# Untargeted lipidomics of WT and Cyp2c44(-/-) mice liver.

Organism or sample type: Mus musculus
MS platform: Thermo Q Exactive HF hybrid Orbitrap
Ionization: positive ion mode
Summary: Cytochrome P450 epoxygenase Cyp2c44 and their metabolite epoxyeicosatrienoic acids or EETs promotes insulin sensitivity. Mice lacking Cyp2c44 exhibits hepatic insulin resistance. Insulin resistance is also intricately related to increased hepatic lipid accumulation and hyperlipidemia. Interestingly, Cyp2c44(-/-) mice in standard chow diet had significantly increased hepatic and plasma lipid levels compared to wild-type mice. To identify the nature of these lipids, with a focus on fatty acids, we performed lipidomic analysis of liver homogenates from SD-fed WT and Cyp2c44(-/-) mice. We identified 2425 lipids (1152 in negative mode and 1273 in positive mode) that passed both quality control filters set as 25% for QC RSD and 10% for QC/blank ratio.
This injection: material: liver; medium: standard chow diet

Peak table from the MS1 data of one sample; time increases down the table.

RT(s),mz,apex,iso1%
105,207.1014,1.1e6,-
106,404.2640,7.2e6,21
106,414.2479,4.2e6,23
106,510.2904,3.5e6,-
106,430.2791,2.8e6,-
106,560.3068,2.0e6,-
106,442.2421,1.7e6,-
106,338.2173,1.5e6,-
106,399.1412,9.1e5,-
106,506.2952,6.6e6,27
106,462.2690,5.1e6,-
106,488.2847,4.7e6,27
106,329.1958,4.5e6,-
106,314.1959,4.4e6,-
106,370.2210,2.4e6,-
106,227.1641,2.2e6,-
106,546.2902,2.2e6,-
106,456.2576,1.7e6,-
106,431.2462,1.4e6,-
106,263.1636,1.1e6,-
106,447.2775,1.1e6,-
106,256.1623,8.8e5,-
107,344.2430,4.9e6,20
107,281.1746,4.5e6,-
107,235.1691,2.0e6,-
107,298.2011,1.6e6,-
107,244.1907,1.5e6,-
107,315.2166,9.1e5,-
108,434.2743,9.4e6,24
108,367.2112,3.6e6,-
108,363.2011,3.4e6,-
108,401.1569,2.9e6,-
108,366.2481,2.6e6,-
108,511.2911,1.3e6,-
108,463.2896,9.9e5,-
109,341.1957,7.0e6,-
109,304.2116,6.2e6,-
109,365.1956,2.2e6,-
109,475.2896,1.9e6,-
109,322.2221,1.7e6,-
109,225.1848,1.6e6,-
109,401.2361,1.5e6,-
109,326.1955,1.4e6,-
109,463.2718,1.4e6,-
110,372.2375,4.4e6,23
110,362.2531,3.6e6,-
110,518.2952,2.6e6,-
110,564.3376,2.4e6,-
110,492.3154,1.8e6,-
110,301.2007,1.2e6,-
111,474.2690,5.3e6,-
111,314.2324,4.9e6,-
111,297.2060,4.4e6,-
111,300.2169,3.7e6,-
111,421.2427,3.4e6,-
111,363.2375,2.5e6,-
111,257.1746,2.5e6,-
111,530.2951,2.1e6,-
111,500.2848,1.5e6,-
112,283.1903,5.4e6,-
112,295.1904,4.4e6,-
112,458.2741,4.0e6,27
112,340.2111,2.2e6,-
112,578.3172,2.0e6,-
112,528.2798,2.0e6,-
112,265.1797,1.6e6,-
112,638.3400,9.0e5,-
113,550.3217,3.5e6,34
113,258.2064,3.2e6,-
113,403.2322,2.4e6,-
113,249.1481,1.9e6,-
113,448.2900,1.8e6,-
113,436.2902,1.1e6,-
113,331.2116,9.5e5,-
113,533.3335,8.8e5,-
113,476.2848,7.5e6,27
113,492.2798,6.1e6,31
113,241.1798,4.0e6,-
113,385.2215,3.7e6,-
113,223.1692,2.4e6,-
113,209.1534,2.2e6,-
113,544.3112,1.6e6,-
113,680.3857,9.9e5,-
113,312.1889,9.3e5,-
113,678.3701,9.1e5,-
114,325.2009,6.2e6,16
114,443.2330,5.9e6,-
114,494.2955,5.0e6,30
114,342.2272,3.8e6,-
114,478.3005,3.3e6,-
114,339.2166,3.1e6,-
114,276.2169,1.9e6,-
114,421.2790,1.8e6,-
114,622.3438,1.8e6,-
114,552.3372,1.8e6,-
114,356.2425,1.7e6,-
114,470.2739,1.4e6,-
114,368.2418,1.1e6,-
115,461.2740,3.3e6,-
115,412.2687,3.0e6,-
115,304.2481,2.4e6,-
115,479.2844,2.3e6,-
115,401.2530,1.9e6,-
115,429.2476,1.4e6,-
115,501.2681,1.1e6,-
116,255.1590,8.8e6,16
116,279.0933,5.9e6,-
116,272.1856,5.2e6,-
116,290.2324,1.4e6,-
116,620.3286,1.2e6,-
117,564.3015,3.3e6,29
118,526.2846,4.1e6,33
118,519.3161,1.6e6,-
118,358.2586,7.0e6,23
118,341.2322,6.1e6,-
118,378.2485,4.3e6,23
118,270.2065,1.4e6,-
118,398.2528,1.4e6,-
118,410.2382,1.1e6,-
119,400.2323,7.1e6,-
119,548.3058,3.5e6,28
119,506.2600,2.9e6,28
119,324.2168,1.1e6,-
120,416.2638,7.2e6,25
120,330.2274,6.6e6,19
120,490.3002,5.7e6,23
120,386.2533,5.0e6,23
120,460.2900,4.9e6,26
120,369.2270,3.9e6,-
120,534.3262,3.6e6,23
120,532.3110,3.5e6,24
120,536.3362,3.3e6,-
120,472.2898,3.2e6,27
120,327.2165,3.1e6,-
120,309.2059,3.1e6,-
120,291.1949,2.9e6,-
120,351.2164,2.8e6,-
120,348.2377,2.6e6,28
120,566.3175,2.3e6,-
120,425.2527,1.8e6,-
120,588.3378,1.7e6,-
120,604.3327,1.6e6,-
120,576.3378,1.6e6,-
120,514.3000,1.6e6,-
120,405.2481,1.6e6,-
120,574.3223,1.5e6,-
120,486.3049,1.5e6,-
120,592.3329,1.5e6,-
120,592.3692,1.5e6,-
120,618.3491,1.5e6,-
120,624.3595,1.5e6,-
120,552.3015,1.4e6,52
120,636.3592,1.3e6,-
120,459.2949,1.2e6,-
120,558.3274,1.2e6,-
120,413.2527,1.2e6,-
120,403.2686,1.1e6,-
120,484.2895,8.8e5,-
120,263.2006,8.7e5,-
121,400.2690,7.9e6,26
121,343.2117,4.2e6,-
121,416.3001,3.7e6,-
121,335.2216,3.5e6,-
121,584.3335,3.3e6,32
121,474.3055,3.2e6,30
121,402.2845,3.1e6,-
121,319.2268,3.1e6,-
121,388.2689,3.1e6,-
121,316.2483,3.0e6,-
121,546.3264,2.7e6,28
121,353.2321,2.7e6,-
121,383.2426,2.7e6,-
121,332.2430,2.7e6,-
121,444.2950,2.6e6,29
121,299.2217,2.6e6,-
121,548.3420,2.5e6,-
121,516.3160,2.4e6,-
121,387.2374,2.4e6,-
121,386.2899,2.4e6,-
121,502.3000,2.4e6,-
121,458.3106,2.3e6,-
121,518.3310,2.3e6,-
121,460.3265,2.2e6,-
121,462.3058,2.1e6,-
121,590.3536,2.1e6,-
121,207.1379,2.0e6,-
121,608.3640,2.0e6,-
121,606.3482,2.0e6,-
121,442.2789,2.0e6,-
121,530.3310,2.0e6,-
121,443.2630,1.9e6,-
121,504.3150,1.9e6,-
121,427.2684,1.9e6,-
121,445.2791,1.8e6,-
121,267.1955,1.8e6,-
121,524.2758,1.8e6,-
121,367.2477,1.7e6,-
121,371.2428,1.7e6,-
121,560.3421,1.7e6,-
121,385.2582,1.7e6,-
